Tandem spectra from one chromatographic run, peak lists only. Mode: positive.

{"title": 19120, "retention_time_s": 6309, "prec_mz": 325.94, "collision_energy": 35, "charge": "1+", "data": [[153.099, 4.96], [225.083, 3.57], [237.832, 4.78], [266.278, 6.77], [268.287, 37.77], [269.127, 100.00], [270.306, 26.37], [281.780, 6.74], [284.816, 46.24], [290.257, 8.37], [298.224, 8.20], [299.112, 17.63], [301.826, 9.63], [302.888, 20.17], [305.056, 37.35], [312.813, 13.16], [314.194, 6.00], [321.285, 10.31]]}

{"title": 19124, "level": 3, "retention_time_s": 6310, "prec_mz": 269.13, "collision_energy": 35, "data": [[212.160, 35.55], [213.127, 100.00], [225.257, 3.06], [253.137, 7.01]]}

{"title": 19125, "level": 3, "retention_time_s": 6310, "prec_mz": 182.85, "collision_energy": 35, "data": [[138.024, 9.66], [138.827, 100.00], [141.854, 4.64], [156.939, 4.70]]}

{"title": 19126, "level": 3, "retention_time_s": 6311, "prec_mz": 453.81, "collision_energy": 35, "data": [[320.055, 2.40], [363.842, 100.00], [379.801, 6.52], [408.945, 18.73]]}

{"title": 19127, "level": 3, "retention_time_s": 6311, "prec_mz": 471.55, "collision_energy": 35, "data": [[319.162, 27.83], [438.287, 12.93], [449.705, 100.00], [453.717, 41.60]]}

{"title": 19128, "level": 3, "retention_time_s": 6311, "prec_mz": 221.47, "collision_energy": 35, "data": [[199.371, 3.40], [207.438, 100.00], [212.456, 4.52], [216.319, 34.72], [216.972, 9.11]]}

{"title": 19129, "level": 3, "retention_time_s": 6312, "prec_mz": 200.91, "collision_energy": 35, "data": [[129.022, 4.14], [154.748, 100.00], [160.085, 10.47], [172.737, 59.67], [174.777, 4.51], [183.044, 12.96], [185.892, 12.08]]}

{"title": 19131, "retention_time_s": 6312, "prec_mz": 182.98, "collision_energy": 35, "data": [[141.936, 100.00], [159.742, 2.31]]}

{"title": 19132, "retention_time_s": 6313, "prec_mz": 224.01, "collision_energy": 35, "data": [[182.840, 100.00], [200.945, 3.27], [212.275, 2.52]]}

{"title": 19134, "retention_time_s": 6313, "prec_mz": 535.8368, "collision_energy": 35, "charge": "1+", "data": [[266.304, 8.80], [333.934, 11.66], [379.321, 25.46], [424.110, 53.37], [435.853, 16.81], [448.034, 20.80], [477.135, 6.93], [490.397, 16.09], [492.800, 29.22], [494.886, 61.91], [499.282, 50.39], [504.573, 12.18], [508.269, 33.33], [515.100, 100.00], [515.832, 24.24], [517.754, 30.10], [520.310, 18.65], [521.897, 18.01]]}

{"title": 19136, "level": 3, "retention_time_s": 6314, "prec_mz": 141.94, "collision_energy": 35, "data": [[97.780, 100.00], [113.868, 3.87]]}

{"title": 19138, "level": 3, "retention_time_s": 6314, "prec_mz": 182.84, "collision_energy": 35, "data": [[137.826, 7.59], [138.943, 100.00], [141.995, 2.43], [155.752, 4.94], [156.899, 5.18]]}

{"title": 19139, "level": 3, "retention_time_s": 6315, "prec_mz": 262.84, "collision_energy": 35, "data": [[172.743, 79.05], [174.913, 100.00], [190.877, 25.17], [218.836, 36.25], [221.827, 2.66], [234.852, 6.82], [236.745, 4.62]]}

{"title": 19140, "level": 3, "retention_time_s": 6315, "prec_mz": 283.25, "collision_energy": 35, "data": [[260.289, 2.89], [262.907, 100.00], [269.365, 10.82], [271.570, 35.25], [280.846, 12.18]]}

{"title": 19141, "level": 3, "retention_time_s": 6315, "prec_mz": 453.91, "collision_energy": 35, "data": [[363.854, 100.00], [379.867, 4.19], [408.886, 24.96], [438.797, 2.14]]}

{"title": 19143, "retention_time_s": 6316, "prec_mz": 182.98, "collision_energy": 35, "data": [[141.847, 100.00]]}

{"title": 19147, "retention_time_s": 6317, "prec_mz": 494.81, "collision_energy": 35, "data": [[453.905, 100.00], [471.428, 7.35], [473.555, 3.22], [474.378, 4.17], [480.302, 2.64]]}

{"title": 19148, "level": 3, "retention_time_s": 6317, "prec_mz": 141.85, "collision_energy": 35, "data": [[97.846, 100.00], [113.880, 6.35]]}

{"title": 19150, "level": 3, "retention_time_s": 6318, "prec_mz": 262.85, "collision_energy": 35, "data": [[172.822, 93.60], [174.795, 100.00], [190.862, 25.56], [218.930, 41.24], [234.910, 2.37], [236.840, 2.54]]}

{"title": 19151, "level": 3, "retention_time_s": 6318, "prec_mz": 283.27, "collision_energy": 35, "data": [[252.328, 2.03], [254.426, 4.86], [262.859, 100.00], [269.523, 2.09], [271.795, 27.54]]}

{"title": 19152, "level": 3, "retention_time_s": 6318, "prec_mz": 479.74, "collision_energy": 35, "data": [[389.765, 100.00], [407.568, 12.49], [434.795, 53.32], [435.854, 36.60], [451.939, 4.51]]}

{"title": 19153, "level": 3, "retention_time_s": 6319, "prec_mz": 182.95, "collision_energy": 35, "data": [[107.158, 3.87], [138.010, 23.93], [138.962, 100.00], [141.844, 3.58], [155.146, 4.47]]}

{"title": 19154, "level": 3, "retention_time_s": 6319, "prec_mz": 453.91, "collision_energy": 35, "data": [[363.865, 100.00], [379.817, 6.29], [381.609, 4.01], [408.951, 35.72]]}

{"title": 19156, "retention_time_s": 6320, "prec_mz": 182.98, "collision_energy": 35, "data": [[141.867, 100.00]]}

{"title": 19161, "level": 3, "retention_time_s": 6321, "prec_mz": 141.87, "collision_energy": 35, "data": [[97.775, 100.00], [113.917, 4.44]]}

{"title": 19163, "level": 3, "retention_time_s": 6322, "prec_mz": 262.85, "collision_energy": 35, "data": [[172.830, 96.83], [174.880, 100.00], [190.787, 33.40], [217.132, 2.32], [218.920, 35.86], [236.888, 5.12]]}

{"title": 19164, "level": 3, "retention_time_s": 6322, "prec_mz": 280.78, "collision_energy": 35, "data": [[262.767, 100.00]]}

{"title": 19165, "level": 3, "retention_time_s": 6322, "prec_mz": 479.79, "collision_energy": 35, "data": [[389.837, 100.00], [406.053, 4.14], [434.780, 49.80], [435.862, 22.35], [451.656, 3.01]]}

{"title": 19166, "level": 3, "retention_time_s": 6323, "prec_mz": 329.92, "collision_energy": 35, "data": [[244.866, 100.00], [262.805, 12.68], [285.825, 9.78], [303.743, 3.89]]}

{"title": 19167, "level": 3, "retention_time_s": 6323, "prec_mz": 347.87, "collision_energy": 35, "data": [[327.298, 7.54], [329.920, 100.00], [333.185, 13.65], [334.490, 4.22], [336.453, 7.87], [342.749, 3.47]]}

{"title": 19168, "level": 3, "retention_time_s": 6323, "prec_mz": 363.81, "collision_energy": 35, "data": [[273.795, 2.32], [292.040, 6.41], [318.933, 100.00], [319.920, 97.27]]}

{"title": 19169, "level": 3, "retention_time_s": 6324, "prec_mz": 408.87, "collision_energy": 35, "data": [[291.175, 2.13], [318.832, 100.00], [320.048, 2.48], [363.813, 4.93]]}

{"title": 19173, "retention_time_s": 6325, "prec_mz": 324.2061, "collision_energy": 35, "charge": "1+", "data": [[268.152, 100.00], [306.041, 2.52]]}

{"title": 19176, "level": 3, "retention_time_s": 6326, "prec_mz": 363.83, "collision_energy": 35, "data": [[273.873, 3.68], [291.858, 5.78], [318.834, 100.00], [319.905, 89.55], [336.513, 3.36]]}

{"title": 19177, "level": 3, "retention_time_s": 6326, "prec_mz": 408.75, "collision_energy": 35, "data": [[318.921, 100.00], [364.035, 2.65]]}

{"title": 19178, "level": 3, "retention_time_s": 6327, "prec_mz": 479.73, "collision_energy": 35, "data": [[389.877, 62.94], [414.917, 59.38], [434.836, 100.00]]}

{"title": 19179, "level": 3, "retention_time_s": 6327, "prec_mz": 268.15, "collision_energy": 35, "data": [[212.043, 100.00], [252.257, 6.46]]}

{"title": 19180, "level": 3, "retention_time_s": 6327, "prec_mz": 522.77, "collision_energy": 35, "data": [[416.720, 13.16], [435.875, 2.47], [478.689, 100.00], [479.844, 2.60], [496.305, 18.40]]}

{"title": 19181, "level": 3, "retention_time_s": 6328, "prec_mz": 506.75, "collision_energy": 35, "data": [[400.680, 26.93], [416.828, 4.17], [418.752, 4.73], [434.847, 4.17], [462.756, 100.00], [463.752, 6.27], [476.999, 2.02], [478.787, 6.39], [480.588, 15.67]]}

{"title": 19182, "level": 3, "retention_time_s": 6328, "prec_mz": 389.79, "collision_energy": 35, "data": [[283.834, 72.51], [285.011, 2.58], [299.751, 2.33], [301.871, 32.79], [302.679, 7.13], [345.883, 100.00], [346.904, 9.88], [361.656, 2.79], [363.597, 13.54]]}

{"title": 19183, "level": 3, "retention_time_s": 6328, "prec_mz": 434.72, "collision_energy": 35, "data": [[328.834, 47.00], [332.751, 3.58], [344.790, 30.86], [346.801, 30.57], [347.711, 4.16], [362.882, 66.31], [364.589, 7.20], [380.838, 3.95], [389.780, 35.35], [390.775, 100.00], [406.788, 12.51], [407.825, 5.69], [408.563, 8.08]]}

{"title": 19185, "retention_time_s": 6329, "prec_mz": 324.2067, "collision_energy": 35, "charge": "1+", "data": [[212.103, 2.78], [268.237, 100.00], [287.977, 2.52], [305.871, 2.56]]}

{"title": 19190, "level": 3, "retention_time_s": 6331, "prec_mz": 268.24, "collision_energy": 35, "data": [[212.027, 100.00], [252.191, 7.30]]}

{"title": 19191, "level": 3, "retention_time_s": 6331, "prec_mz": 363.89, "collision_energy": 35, "data": [[273.955, 6.59], [291.803, 6.59], [318.841, 100.00], [319.819, 86.52]]}

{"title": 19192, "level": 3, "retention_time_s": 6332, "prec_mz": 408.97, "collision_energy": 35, "data": [[274.896, 2.33], [318.882, 100.00]]}

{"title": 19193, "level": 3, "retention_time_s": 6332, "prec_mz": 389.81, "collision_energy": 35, "data": [[283.879, 83.01], [301.680, 9.97], [302.828, 2.64], [315.882, 5.43], [345.735, 100.00], [361.908, 14.53], [363.754, 20.94], [364.942, 4.63]]}

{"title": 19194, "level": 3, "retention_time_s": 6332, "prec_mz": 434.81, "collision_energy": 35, "data": [[245.722, 6.54], [328.782, 15.71], [344.796, 43.31], [346.055, 8.44], [346.732, 20.40], [349.758, 5.08], [362.839, 50.34], [363.530, 3.12], [389.742, 74.71], [390.914, 100.00], [406.622, 2.37], [407.313, 7.01], [409.778, 2.35], [424.404, 2.59]]}

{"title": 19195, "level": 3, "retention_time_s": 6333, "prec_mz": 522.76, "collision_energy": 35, "data": [[416.903, 17.71], [434.529, 4.39], [478.770, 100.00], [479.689, 4.45], [496.227, 11.07]]}

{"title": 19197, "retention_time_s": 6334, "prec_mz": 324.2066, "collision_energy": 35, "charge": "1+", "data": [[212.143, 2.93], [268.170, 100.00]]}

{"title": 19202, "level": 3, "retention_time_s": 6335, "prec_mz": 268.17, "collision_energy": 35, "data": [[212.061, 100.00], [252.182, 6.76]]}

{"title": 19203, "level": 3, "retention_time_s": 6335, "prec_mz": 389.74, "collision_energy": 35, "data": [[283.845, 100.00], [284.908, 2.02], [301.739, 41.77], [315.897, 6.88], [319.848, 7.84], [345.799, 92.63], [360.068, 5.99], [361.721, 5.66], [363.686, 25.42], [379.830, 4.33], [381.594, 14.78]]}

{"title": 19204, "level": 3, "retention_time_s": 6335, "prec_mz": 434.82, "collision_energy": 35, "data": [[328.775, 39.75], [332.823, 6.82], [344.804, 15.95], [346.741, 38.60], [362.835, 57.28], [380.643, 5.81], [389.722, 100.00], [390.883, 80.18], [391.564, 8.26], [407.010, 4.92], [408.127, 13.01], [408.926, 2.87], [412.455, 2.22]]}

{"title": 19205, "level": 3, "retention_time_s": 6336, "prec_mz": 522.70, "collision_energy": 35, "data": [[416.916, 21.75], [478.807, 100.00], [480.010, 12.08], [496.342, 31.54]]}

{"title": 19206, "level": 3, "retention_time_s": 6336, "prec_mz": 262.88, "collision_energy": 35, "data": [[172.851, 100.00], [174.899, 90.67], [190.862, 26.27], [218.875, 9.93], [236.966, 5.22], [239.742, 9.64]]}

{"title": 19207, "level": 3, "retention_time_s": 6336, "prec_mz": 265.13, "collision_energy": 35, "data": [[229.720, 2.51], [249.033, 100.00]]}

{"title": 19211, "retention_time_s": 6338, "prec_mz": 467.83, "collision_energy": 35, "data": [[308.112, 2.99], [363.935, 10.52], [381.065, 3.39], [404.156, 3.30], [408.942, 100.00], [409.703, 3.30], [439.799, 5.07], [444.303, 12.98], [449.758, 19.47], [452.424, 3.06], [459.321, 11.92]]}

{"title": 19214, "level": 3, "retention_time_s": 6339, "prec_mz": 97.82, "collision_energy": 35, "data": [[56.852, 100.00]]}

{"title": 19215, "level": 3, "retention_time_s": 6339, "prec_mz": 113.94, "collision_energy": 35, "data": [[63.820, 71.24], [67.792, 100.00], [72.874, 47.97]]}

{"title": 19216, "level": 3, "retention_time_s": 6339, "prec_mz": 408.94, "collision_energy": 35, "data": [[147.699, 2.08], [318.911, 100.00]]}

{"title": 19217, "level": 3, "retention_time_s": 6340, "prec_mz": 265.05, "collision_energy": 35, "data": [[249.044, 100.00]]}

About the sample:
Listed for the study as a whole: food metagenome, blank sample
Mass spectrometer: LTQ-FT (Thermo Fisher Scientific)
Sample: organism: food metagenome; food: Yogurt
Data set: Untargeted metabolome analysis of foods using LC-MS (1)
